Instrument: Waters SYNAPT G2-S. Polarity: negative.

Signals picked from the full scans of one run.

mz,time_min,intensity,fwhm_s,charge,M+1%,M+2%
241.883,0.17,3.5e2,25,-,-,-
254.918,0.27,3.9e2,6,-,-,-
239.904,0.34,2.5e2,9,-,-,-
195.912,0.40,2.4e2,10,-,-,-
254.916,0.44,3.3e2,7,-,-,-
304.915,0.44,2.4e2,6,-,-,-
262.930,0.54,7.0e2,7,-,-,-
116.986,0.56,1.2e3,7,-,-,-
217.118,0.62,1.4e3,3,-,-,-
145.098,0.62,1.1e3,7,-,-,-
112.985,0.64,2.8e3,4,-,-,-
215.033,0.64,2.5e3,4,-,-,-
217.030,0.64,7.1e2,6,-,-,-
197.055,0.64,6.9e2,5,-,-,-
165.040,0.65,3.1e3,5,-,-,-
135.029,0.65,2.6e3,4,-,-,-
124.991,0.65,1.4e3,6,-,-,-
391.101,0.65,9.9e2,4,-,-,-
212.023,0.65,8.2e2,6,-,-,-
256.050,0.65,5.4e2,6,-,-,-
209.066,0.67,3.9e3,3,-,-,-
152.002,0.67,3.2e3,3,-,-,-
451.111,0.67,3.0e3,3,-,-,-
711.221,0.67,2.5e3,4,-,-,-
300.040,0.67,2.5e3,4,-,-,-
549.168,0.67,2.1e3,4,-,-,-
254.035,0.67,1.8e3,7,-,-,-
351.059,0.67,1.8e3,4,-,-,-
835.282,0.67,1.0e3,5,-,-,-
143.035,0.67,9.6e2,3,-,-,-
448.113,0.67,9.2e2,4,-,-,-
281.088,0.67,7.6e2,5,-,-,-
790.234,0.67,4.0e2,5,-,-,-
262.056,0.67,2.8e2,4,-,-,-
503.163,0.69,3.8e3,4,-,-,-
144.030,0.69,3.3e3,4,-,-,-
701.192,0.69,3.3e3,5,1,31,47
763.189,0.69,3.1e3,3,-,-,-
117.019,0.69,2.6e3,4,-,-,-
119.034,0.69,1.3e3,6,-,-,-
223.044,0.69,1.2e3,7,-,-,-
163.024,0.69,9.7e2,5,-,-,-
190.017,0.69,4.0e2,5,-,-,-
173.056,0.71,3.5e3,4,-,-,-
158.045,0.71,3.2e3,4,-,-,-
111.019,0.71,3.0e3,4,-,-,-
273.028,0.71,2.5e3,4,-,-,-
369.104,0.71,2.3e3,4,-,-,-
270.063,0.71,1.8e3,4,-,-,-
317.073,0.71,1.2e3,3,-,-,-
304.033,0.71,8.3e2,4,-,-,-
173.092,0.71,8.2e2,3,-,-,-
253.049,0.71,6.8e2,8,-,-,-
337.078,0.71,6.7e2,7,-,-,-
103.003,0.71,6.5e2,6,-,-,-
194.997,0.71,6.5e2,4,-,-,-
113.024,0.71,6.3e2,7,-,-,-
308.099,0.71,5.8e2,5,-,-,-
311.098,0.71,3.5e2,4,-,-,-
281.027,0.72,4.0e3,4,-,-,-
159.029,0.72,3.2e3,6,-,-,-
146.045,0.72,2.5e3,3,-,-,-
322.044,0.72,2.1e3,4,-,-,-
163.061,0.72,1.2e3,7,-,-,-
291.065,0.72,1.0e3,6,-,-,-
116.035,0.72,9.5e2,5,-,-,-
114.055,0.72,8.8e2,7,-,-,-
243.018,0.72,7.5e2,4,-,-,-
151.985,0.72,7.5e2,6,-,-,-
362.052,0.72,3.0e2,5,-,-,-
252.055,0.74,1.4e3,4,-,-,-
188.056,0.74,1.1e3,5,-,-,-
157.014,0.74,6.5e2,5,-,-,-
311.038,0.74,6.5e2,5,-,-,-
178.018,0.74,4.2e2,6,-,-,-
492.963,0.77,1.6e3,4,-,-,-
111.249,0.77,1.0e3,5,-,-,-
127.051,0.77,7.4e2,9,-,-,-
1019.298,0.77,7.1e2,4,-,-,-
191.288,0.77,6.4e2,6,-,-,-
111.230,0.77,6.4e2,8,-,-,-
191.296,0.77,5.7e2,5,-,-,-
613.023,0.77,5.1e2,5,-,-,-
191.477,0.77,5.1e2,7,-,-,-
191.470,0.77,3.8e2,6,-,-,-
341.047,0.77,3.7e2,8,-,-,-
145.061,0.77,3.6e2,5,-,-,-
387.018,0.77,3.5e2,5,-,-,-
435.959,0.79,3.3e3,5,-,-,-
191.431,0.79,1.4e3,6,-,-,-
111.214,0.79,9.4e2,5,-,-,-
191.406,0.79,7.0e2,9,-,-,-
310.969,0.79,6.8e2,7,-,-,-
191.353,0.79,5.9e2,6,-,-,-
111.256,0.79,5.4e2,7,-,-,-
111.269,0.79,5.2e2,5,-,-,-
111.279,0.79,5.1e2,5,-,-,-
473.915,0.79,4.8e2,5,-,-,-
1181.349,0.80,3.2e3,4,1,62,-
635.012,0.80,1.7e3,6,1,33,-
650.986,0.80,1.6e3,6,1,27,-
235.040,0.80,1.4e3,9,-,-,-
152.986,0.80,7.4e2,6,-,-,-
111.265,0.80,5.3e2,6,-,-,-
619.037,0.80,5.2e2,6,-,-,-
191.328,0.80,4.8e2,8,-,-,-
1087.293,0.80,4.4e2,8,-,-,-
191.160,0.80,3.7e2,6,-,-,-
695.191,0.82,1.3e3,3,-,-,-
505.049,0.82,1.0e3,5,-,-,-
208.028,0.82,1.0e3,11,-,-,-
391.033,0.82,9.1e2,6,-,-,-
925.176,0.82,5.6e2,6,-,-,-
428.045,0.84,2.3e3,4,-,-,-
103.040,0.84,1.8e3,4,-,-,-
271.057,0.84,1.7e3,4,-,-,-
290.088,0.84,1.4e3,5,-,-,-
111.045,0.84,7.9e2,3,-,-,-
200.056,0.84,7.4e2,6,-,-,-
251.077,0.84,6.7e2,7,-,-,-
503.162,0.84,4.8e2,3,-,-,-
191.254,0.84,2.3e2,9,-,-,-
127.040,0.85,2.2e3,7,-,-,-
347.040,0.85,1.7e3,11,-,-,-
156.030,0.85,1.6e3,6,-,-,-
195.051,0.85,1.2e3,5,-,-,-
435.090,0.85,1.0e3,3,-,-,-
112.040,0.85,1.0e3,4,-,-,-
267.110,0.85,8.0e2,4,-,-,-
110.025,0.85,6.7e2,4,-,-,-
203.067,0.85,4.3e2,5,-,-,-
173.045,0.85,3.0e2,5,-,-,-
184.062,0.85,2.4e2,5,-,-,-
234.044,0.85,2.1e2,13,-,-,-
187.072,0.87,2.8e3,4,-,-,-
173.057,0.87,1.8e3,5,-,-,-
145.025,0.87,1.7e3,4,-,-,-
256.094,0.87,1.3e3,4,-,-,-
174.041,0.87,1.2e3,6,-,-,-
690.212,0.87,1.2e3,3,-,-,-
359.049,0.87,9.8e2,5,-,-,-
158.046,0.87,8.6e2,5,-,-,-
266.035,0.87,3.8e2,12,-,-,-
111.020,0.89,3.2e3,4,-,-,-
389.109,0.89,3.2e3,5,1,18,-
211.001,0.89,3.0e3,3,-,-,-
327.072,0.89,2.7e3,6,1,15,-
210.044,0.89,2.2e3,8,-,-,-
130.051,0.89,1.9e3,7,-,-,-
131.035,0.89,1.9e3,4,-,-,-
329.088,0.89,1.8e3,4,-,-,-
289.052,0.89,9.9e2,3,-,-,-
220.028,0.89,7.2e2,5,-,-,-
317.052,0.89,6.9e2,6,-,-,-
236.970,0.89,6.3e2,7,-,-,-
161.045,0.89,5.0e2,6,-,-,-
261.007,0.89,3.7e2,8,-,-,-
163.061,0.89,2.7e2,4,-,-,-
236.060,0.89,2.1e2,5,-,-,-
218.013,0.91,2.6e3,5,-,-,-
113.024,0.91,2.5e3,6,-,-,-
160.061,0.91,2.4e3,5,-,-,-
477.125,0.91,2.1e3,4,-,-,-
141.019,0.91,2.0e3,6,-,-,-
191.002,0.91,1.8e3,6,-,-,-
190.072,0.91,1.6e3,5,-,-,-
133.050,0.91,1.5e3,7,-,-,-
148.043,0.91,1.4e3,6,-,-,-
217.083,0.91,4.7e2,5,-,-,-
436.093,0.91,4.5e2,6,-,-,-
184.958,0.91,4.2e2,10,-,-,-
191.401,0.91,2.7e2,8,-,-,-
278.033,0.91,2.5e2,10,-,-,-
171.029,0.91,2.4e2,11,-,-,-
127.003,0.91,2.3e2,8,-,-,-
145.014,0.92,3.5e3,7,-,-,-
170.046,0.92,2.7e3,5,-,-,-
144.066,0.92,2.1e3,6,-,-,-
165.019,0.92,1.3e3,6,-,-,-
244.976,0.92,1.1e3,6,-,-,-
227.023,0.92,7.5e2,4,-,-,-
172.061,0.92,6.8e2,7,-,-,-
194.013,0.92,6.5e2,10,-,-,-
248.024,0.92,3.8e2,14,-,-,-
201.010,0.95,3.1e3,4,-,-,-
369.009,0.95,2.0e3,4,-,-,-
281.028,0.95,1.4e3,7,-,-,-
108.045,0.95,1.4e3,8,-,-,-
252.018,0.95,1.2e3,7,-,-,-
189.005,0.95,9.7e2,6,-,-,-
359.031,0.95,8.5e2,7,-,-,-
417.948,0.95,3.6e2,5,-,-,-
421.003,0.97,2.7e3,3,-,-,-
387.019,0.97,2.5e3,5,-,-,-
338.050,0.97,1.7e3,8,-,-,-
402.993,0.97,1.6e3,7,-,-,-
343.029,0.97,1.0e3,6,-,-,-
478.130,0.97,3.9e2,9,-,-,-
203.973,0.97,3.8e2,9,-,-,-
131.024,0.97,3.3e2,5,-,-,-
